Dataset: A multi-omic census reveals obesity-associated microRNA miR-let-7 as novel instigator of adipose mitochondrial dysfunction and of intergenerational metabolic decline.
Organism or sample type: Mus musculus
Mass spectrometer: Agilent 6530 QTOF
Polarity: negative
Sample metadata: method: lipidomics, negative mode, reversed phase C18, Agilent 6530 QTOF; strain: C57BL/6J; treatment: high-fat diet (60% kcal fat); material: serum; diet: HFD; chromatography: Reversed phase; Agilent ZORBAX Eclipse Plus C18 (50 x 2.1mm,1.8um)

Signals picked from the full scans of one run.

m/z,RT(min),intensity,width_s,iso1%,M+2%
197.963,10.30,1.5e3,22,-,-
704.007,10.30,1.2e3,66,-,-
101.000,10.31,2.3e3,13,-,-
202.030,10.31,1.2e3,10,-,-
553.019,10.31,1.2e3,5,-,-
139.005,10.31,1.2e3,3,-,-
155.001,10.32,3.1e3,46,-,-
422.997,10.32,1.3e3,17,-,-
242.067,10.32,1.1e3,10,-,-
170.008,10.32,1.1e3,25,-,-
447.027,10.33,2.4e3,13,-,-
101.004,10.33,2.2e3,4,-,-
423.136,10.33,1.3e3,5,-,-
663.010,10.33,1.1e3,12,-,-
301.012,10.33,1.3e3,5,-,-
284.992,10.33,1.2e3,6,-,-
221.002,10.34,1.5e3,11,-,-
352.216,10.34,1.2e3,12,-,-
464.136,10.34,1.2e3,23,-,-
499.174,10.34,1.1e3,10,-,-
915.014,10.34,1.1e3,11,-,-
159.080,10.35,1.9e3,5,-,-
203.027,10.35,1.7e3,7,-,-
397.224,10.35,1.1e3,20,-,-
499.170,10.35,1.1e3,9,-,-
581.028,10.36,1.3e3,11,-,-
374.024,10.36,1.2e3,8,-,-
233.030,10.37,1.4e3,43,-,-
151.000,10.37,1.3e3,32,-,-
465.015,10.37,1.3e3,27,-,-
848.980,10.37,1.1e3,9,-,-
447.033,10.38,2.0e3,4,-,-
256.236,10.38,1.8e3,6,-,-
146.970,10.38,1.3e3,17,-,-
469.206,10.38,1.2e3,3,-,-
299.141,10.39,1.4e3,5,-,-
225.997,10.39,1.4e3,24,-,-
540.002,10.39,1.1e3,30,-,-
182.990,10.40,1.3e3,10,-,-
717.019,10.40,1.1e3,17,-,-
827.000,10.41,1.2e3,12,-,-
396.983,10.41,1.1e3,11,-,-
352.212,10.42,1.2e3,11,-,-
337.225,10.42,1.2e3,4,-,-
403.120,10.43,1.3e3,29,-,-
365.031,10.43,2.3e3,12,-,-
202.033,10.43,1.4e3,11,-,-
381.224,10.43,1.3e3,8,-,-
839.023,10.44,1.1e3,54,-,-
690.994,10.45,2.0e3,68,-,-
233.032,10.45,1.2e3,11,-,-
961.037,10.45,1.2e3,35,-,-
520.963,10.46,1.7e3,2,-,-
1048.922,10.46,1.6e3,8,77,-
643.219,10.46,1.1e3,95,-,-
793.001,10.46,1.1e3,16,-,-
288.016,10.47,1.9e3,9,-,-
311.169,10.47,1.4e3,33,-,-
958.974,10.47,1.1e3,32,-,-
906.869,10.47,1.2e3,4,-,-
139.008,10.47,1.2e3,9,-,-
422.132,10.48,3.1e3,92,-,-
159.077,10.48,2.2e3,8,-,-
341.111,10.48,2.1e3,36,-,-
440.999,10.48,2.1e3,82,-,-
906.849,10.48,1.4e3,10,57,-
182.991,10.48,1.2e3,22,-,-
684.979,10.49,1.7e3,22,-,-
337.231,10.50,1.3e3,15,-,-
160.976,10.51,2.3e3,101,-,-
482.151,10.51,1.7e3,125,-,-
221.000,10.52,1.9e3,45,-,-
511.022,10.52,1.1e3,6,-,-
160.060,10.52,1.1e3,7,-,-
390.003,10.52,1.6e3,48,-,-
529.016,10.52,1.3e3,3,-,-
635.026,10.52,1.1e3,13,-,-
197.964,10.53,1.5e3,21,-,-
529.023,10.54,1.4e3,13,-,-
489.286,10.55,1.4e3,20,-,-
423.138,10.55,1.2e3,3,-,-
311.167,10.55,1.1e3,3,-,-
356.963,10.56,1.6e3,5,-,-
745.016,10.56,1.2e3,4,-,-
449.002,10.57,2.4e3,21,-,-
284.265,10.57,1.2e3,4,-,-
472.005,10.57,1.2e3,20,-,-
745.003,10.57,1.4e3,7,-,-
471.030,10.57,1.4e3,14,-,-
553.035,10.58,1.4e3,6,-,-
299.149,10.58,1.4e3,4,-,-
581.026,10.58,1.3e3,5,-,-
423.132,10.59,1.4e3,2,-,-
192.959,10.59,1.2e3,16,-,-
389.030,10.60,1.7e3,14,-,-
777.005,10.60,1.6e3,5,-,-
687.010,10.60,1.5e3,6,-,-
529.019,10.60,1.3e3,3,-,-
520.968,10.61,1.8e3,11,-,-
179.060,10.61,1.5e3,4,-,-
383.013,10.61,1.3e3,49,-,-
777.613,10.61,1.3e3,16,-,-
303.005,10.61,1.1e3,5,-,-
775.613,10.62,3.2e3,20,-,-
731.013,10.62,2.0e3,68,-,-
593.020,10.62,1.6e3,38,-,-
128.034,10.62,1.1e3,9,-,-
288.012,10.62,2.2e3,7,-,-
319.230,10.62,1.4e3,70,-,-
274.962,10.62,1.2e3,10,-,-
531.004,10.63,2.1e3,141,-,-
467.306,10.63,1.2e3,15,-,-
217.122,10.65,2.8e3,20,-,-
225.019,10.65,1.8e3,5,-,-
240.098,10.65,1.7e3,75,-,-
308.002,10.65,1.1e3,12,-,-
100.999,10.66,2.1e3,7,-,-
377.093,10.66,1.1e3,5,-,-
776.614,10.67,2.2e3,19,-,-
238.997,10.67,1.6e3,20,-,-
146.973,10.67,1.2e3,15,-,-
822.789,10.67,1.1e3,9,64,-
920.865,10.67,1.8e3,11,63,-
471.028,10.67,1.5e3,4,-,-
478.991,10.68,1.7e3,51,-,-
465.014,10.68,1.5e3,40,-,-
687.001,10.68,1.4e3,12,-,-
423.134,10.69,1.5e3,8,-,-
307.999,10.69,1.1e3,6,-,-
307.028,10.70,2.0e3,55,-,-
946.891,10.70,1.2e3,7,-,-
965.992,10.70,1.1e3,27,-,-
792.027,10.71,1.4e3,58,-,-
202.038,10.71,1.3e3,5,-,-
826.998,10.71,1.2e3,16,-,-
182.994,10.71,1.2e3,7,-,-
113.073,10.72,2.6e3,84,-,-
612.311,10.72,1.1e3,21,-,-
961.032,10.72,1.1e3,8,-,-
253.032,10.73,2.2e3,58,-,-
401.135,10.73,1.4e3,22,-,-
202.032,10.73,1.4e3,25,-,-
469.205,10.73,1.4e3,10,-,-
155.002,10.74,2.8e3,9,-,-
155.029,10.74,1.9e3,6,-,-
219.005,10.74,1.5e3,27,-,-
101.018,10.74,1.5e3,4,-,-
520.965,10.75,1.9e3,10,-,-
581.034,10.75,1.6e3,16,-,-
684.979,10.76,1.7e3,5,-,-
240.982,10.76,1.3e3,6,-,-
529.025,10.76,1.3e3,3,-,-
611.007,10.76,1.2e3,3,-,-
159.078,10.76,2.2e3,2,-,-
855.002,10.76,1.2e3,17,-,-
192.962,10.76,1.1e3,23,-,-
504.132,10.76,1.1e3,32,-,-
365.030,10.77,2.6e3,38,-,-
687.004,10.77,1.5e3,19,-,-
269.249,10.77,1.2e3,9,-,-
156.027,10.77,1.1e3,9,-,-
848.976,10.77,1.1e3,4,-,-
150.998,10.78,1.3e3,3,-,-
635.027,10.78,1.2e3,15,-,-
142.118,10.78,1.2e3,5,-,-
865.020,10.78,1.1e3,43,-,-
745.011,10.79,1.3e3,18,-,-
138.022,10.80,1.3e3,91,-,-
225.999,10.80,1.3e3,3,-,-
151.000,10.81,1.4e3,18,-,-
523.003,10.81,1.7e3,51,-,-
212.098,10.81,1.4e3,9,-,-
181.070,10.81,1.3e3,2,-,-
769.008,10.81,1.1e3,17,-,-
958.977,10.81,1.1e3,4,-,-
447.027,10.82,2.3e3,28,-,-
403.119,10.82,1.3e3,16,-,-
827.004,10.82,1.2e3,45,-,-
464.135,10.82,1.1e3,19,-,-
294.181,10.82,1.1e3,6,-,-
225.023,10.83,2.0e3,16,-,-
793.001,10.83,1.1e3,8,-,-
441.252,10.83,1.1e3,40,-,-
467.004,10.83,1.1e3,27,-,-
101.019,10.84,1.8e3,6,-,-
966.852,10.84,1.7e3,11,70,60
197.962,10.84,1.3e3,2,-,-
358.999,10.85,2.3e3,31,-,-
225.995,10.85,1.4e3,5,-,-
284.031,10.85,1.3e3,7,-,-
928.835,10.85,1.1e3,9,-,-
101.000,10.86,2.4e3,11,-,-
449.004,10.86,2.1e3,16,-,-
656.887,10.86,1.9e3,10,-,-
792.862,10.86,1.9e3,17,-,-
155.006,10.86,2.7e3,3,-,-
159.078,10.86,2.3e3,2,-,-
489.287,10.86,1.4e3,7,-,-
611.021,10.86,1.2e3,11,-,-
169.060,10.86,1.2e3,7,-,-
